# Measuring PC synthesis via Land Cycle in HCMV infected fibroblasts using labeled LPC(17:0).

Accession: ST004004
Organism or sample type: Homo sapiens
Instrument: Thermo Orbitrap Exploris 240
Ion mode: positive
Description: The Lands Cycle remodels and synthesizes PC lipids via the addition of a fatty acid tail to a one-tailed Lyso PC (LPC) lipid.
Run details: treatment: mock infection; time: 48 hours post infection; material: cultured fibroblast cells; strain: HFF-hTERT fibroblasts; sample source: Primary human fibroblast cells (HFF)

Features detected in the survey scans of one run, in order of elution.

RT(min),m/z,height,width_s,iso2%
1.49,1285.2851,8.2e4,15,-
1.49,1370.0179,7.8e4,16,-
1.49,812.4209,7.7e4,8,58
1.49,1282.3266,7.4e4,6,-
1.49,1483.9379,7.3e4,11,-
1.49,750.7135,6.6e4,16,-
1.49,800.5051,6.4e4,14,-
1.49,1136.1854,6.2e4,10,-
1.49,761.6597,5.8e4,8,-
1.49,734.5129,5.8e4,15,-
1.49,1655.8163,5.5e4,8,-
1.49,779.9649,5.5e4,12,-
1.49,498.6841,5.3e4,18,-
1.49,720.4900,5.1e4,11,-
1.50,786.4365,2.8e5,23,-
1.50,958.3152,2.7e5,14,85
1.50,1306.0672,2.6e5,14,-
1.50,1308.0638,2.6e5,16,-
1.50,1310.0612,2.6e5,12,-
1.50,770.5349,2.5e5,15,-
1.50,954.3217,1.9e5,9,-
1.50,1303.1080,1.8e5,12,-
1.50,1312.0582,1.8e5,13,-
1.50,765.5795,1.8e5,14,-
1.50,666.5252,1.8e5,19,-
1.50,550.6080,1.7e5,19,-
1.50,902.3538,1.6e5,13,-
1.50,1298.1529,1.6e5,14,-
1.50,374.7352,1.6e5,16,-
1.50,492.6493,1.5e5,20,-
1.50,762.6231,1.5e5,12,-
1.50,1291.2010,1.3e5,11,-
1.50,1368.0204,1.2e5,6,-
1.50,1302.1482,1.1e5,11,-
1.50,1294.1595,1.1e5,11,-
1.50,1286.2447,1.1e5,14,-
1.50,763.5822,1.0e5,18,-
1.50,1134.1882,9.4e4,13,-
1.50,755.6687,9.2e4,11,-
1.50,904.3510,9.1e4,13,-
1.50,758.6274,8.3e4,15,-
1.50,752.4649,8.1e4,4,-
1.50,1309.1011,8.0e4,14,-
1.50,1074.2336,8.0e4,13,-
1.50,952.3243,7.7e4,11,-
1.50,790.4744,7.4e4,25,-
1.50,1304.1451,7.3e4,14,-
1.50,1280.3300,7.2e4,12,-
1.50,1059.3658,7.0e4,4,-
1.50,552.6049,6.9e4,18,-
1.50,1279.2939,6.7e4,10,-
1.50,780.9638,6.6e4,6,-
1.50,1287.2105,6.5e4,7,-
1.50,494.6464,6.3e4,18,-
1.50,794.4690,5.8e4,21,-
1.50,846.3924,5.4e4,20,-
1.50,1372.0146,5.4e4,7,-
1.50,946.4060,5.2e4,6,93
1.51,771.5703,1.4e5,12,-
1.51,1290.2401,1.4e5,11,-
1.51,722.4870,1.4e5,14,-
1.51,1302.0757,1.1e5,9,-
1.51,894.3663,9.1e4,13,-
1.51,1316.0519,8.6e4,9,-
1.51,1284.2485,7.7e4,15,-
1.51,1364.0268,7.2e4,16,-
1.51,755.4606,7.0e4,6,-
1.51,753.4638,6.7e4,9,-
1.51,964.3070,6.5e4,15,-
1.51,966.3479,5.8e4,10,-
1.51,1485.9342,5.4e4,13,-
1.51,1659.8101,5.1e4,4,-
1.52,1304.0696,1.7e5,13,-
1.52,1289.2041,7.0e4,13,-
1.52,1287.2817,6.3e4,14,-
1.52,366.1089,5.3e4,18,-
1.52,954.3586,5.1e4,7,-
1.53,767.5762,2.5e5,13,-
1.53,1301.1107,1.6e5,13,-
1.53,1014.2773,1.5e5,13,-
1.53,844.3947,1.3e5,11,-
1.53,1299.1148,1.1e5,12,-
1.53,1297.1941,1.0e5,15,-
1.53,1281.2909,9.6e4,18,-
1.53,1132.1912,8.6e4,13,-
1.53,779.4499,5.6e4,8,-
1.53,1425.9772,5.3e4,8,-
1.54,772.5318,2.9e5,25,-
1.54,898.3598,2.4e5,15,-
1.54,776.5256,1.6e5,14,-
1.54,1314.0541,1.4e5,14,-
1.54,610.5637,1.4e5,21,-
1.54,1288.2437,1.2e5,12,-
1.54,1366.0236,1.1e5,8,-
1.54,370.7410,9.4e4,21,-
1.54,327.2278,8.5e4,12,-
1.54,342.2639,8.1e4,35,-
1.54,742.5448,7.9e4,9,-
1.54,776.4517,7.8e4,14,-
1.54,766.6156,7.6e4,13,-
1.54,1276.3354,6.8e4,11,-
1.54,951.3632,6.2e4,11,-
1.54,1273.3773,5.9e4,9,-
1.54,754.4623,5.3e4,9,-
1.54,950.8828,5.2e4,6,-
1.54,1078.2269,5.2e4,5,-
1.54,556.6427,5.1e4,12,-
1.55,370.2588,1.5e5,26,-
1.55,254.8237,1.1e5,13,-
1.55,783.4778,7.9e4,13,-
1.55,906.2595,7.8e4,10,-
1.55,1130.1940,6.9e4,16,-
1.55,241.2037,5.9e4,9,-
1.55,355.0627,5.8e4,13,-
1.55,1427.9769,5.8e4,9,-
1.55,752.7101,5.8e4,14,-
1.55,732.5154,5.1e4,11,-
1.56,372.2745,1.1e5,26,-
1.56,612.5608,5.1e4,15,-
1.57,723.4858,7.0e4,11,-
1.57,335.1061,6.0e4,16,-
1.58,283.1752,9.0e4,13,-
1.58,550.3461,5.5e4,18,-
1.58,388.2542,5.1e4,16,-
1.59,344.2279,8.3e4,20,-
1.59,802.5029,6.5e4,23,-
1.59,371.2987,5.7e4,22,-
1.60,702.6464,5.6e4,13,-
1.61,469.1105,1.0e5,23,-
1.61,226.9515,7.7e4,25,-
1.61,792.4715,7.3e4,26,-
1.62,370.2952,2.5e5,23,-
1.62,281.0995,1.5e5,19,-
1.62,335.1191,1.4e5,20,-
1.62,564.3599,8.8e4,19,-
1.62,341.2435,8.4e4,26,-
1.62,241.0683,8.3e4,22,-
1.62,203.0526,6.9e4,26,-
1.62,266.1364,6.4e4,20,-
1.62,290.1598,6.3e4,18,-
1.62,245.0996,5.7e4,20,-
1.62,804.5013,5.5e4,12,-
1.62,319.1993,5.3e4,9,-
1.62,692.6177,5.2e4,14,-
1.63,367.1321,1.6e5,33,-
1.63,239.0890,1.4e5,20,-
1.63,311.1467,5.8e4,18,-
1.63,616.5983,5.5e4,19,-
1.63,224.0893,5.2e4,12,-
1.64,386.2903,2.3e5,26,-
1.64,223.0941,6.9e4,6,-
1.64,520.3330,5.3e4,17,-
1.65,238.1413,3.9e5,21,-
1.65,224.1257,3.2e5,21,-
1.65,252.1570,2.0e5,18,-
1.65,273.1672,1.7e5,18,-
1.65,297.2173,9.7e4,21,-
1.65,232.0920,9.3e4,20,-
1.65,358.2857,9.3e4,20,-
1.65,215.1253,8.1e4,18,-
1.65,465.0341,6.5e4,20,-
1.65,265.1046,6.4e4,18,-
1.65,215.0697,6.1e4,22,-
1.67,283.1152,1.2e5,20,-
1.67,209.0784,8.9e4,15,-
1.68,257.0996,1.5e5,23,-
1.68,251.0890,5.9e4,18,-
1.68,479.0498,5.3e4,7,-
1.70,267.0326,1.2e5,15,-
1.70,211.0940,1.0e5,19,-
1.70,216.9227,9.6e4,23,-
1.70,309.1263,8.1e4,13,-
1.71,810.5320,5.2e4,18,-
1.71,617.1268,5.2e4,12,-
1.72,267.1760,9.5e4,17,-
1.73,213.0245,2.6e5,20,-
1.73,331.2092,1.4e5,16,-
1.73,389.2511,1.2e5,18,-
1.73,309.2272,1.1e5,24,-
1.73,423.2143,1.1e5,40,-
1.73,413.2662,1.0e5,22,-
1.73,410.9354,9.7e4,22,-
1.73,325.1623,7.7e4,16,-
1.73,425.0418,7.2e4,17,-
1.73,341.1571,6.6e4,23,-
1.73,720.4900,5.7e4,7,-
1.74,297.1309,1.0e5,21,-
1.74,470.9927,7.6e4,31,-
1.74,237.1097,6.3e4,14,-
1.74,269.0996,5.8e4,18,-
1.75,291.0018,2.5e5,23,-
1.75,271.0788,1.0e5,34,-
1.75,225.0733,8.4e4,25,-
1.76,363.1779,1.6e5,16,-
1.76,203.0038,1.1e5,23,-
1.76,438.9666,8.8e4,21,-
1.76,283.1519,6.6e4,14,-
1.76,613.1803,5.9e4,14,-
1.76,323.1467,5.8e4,16,-
1.77,384.2956,1.6e5,28,-
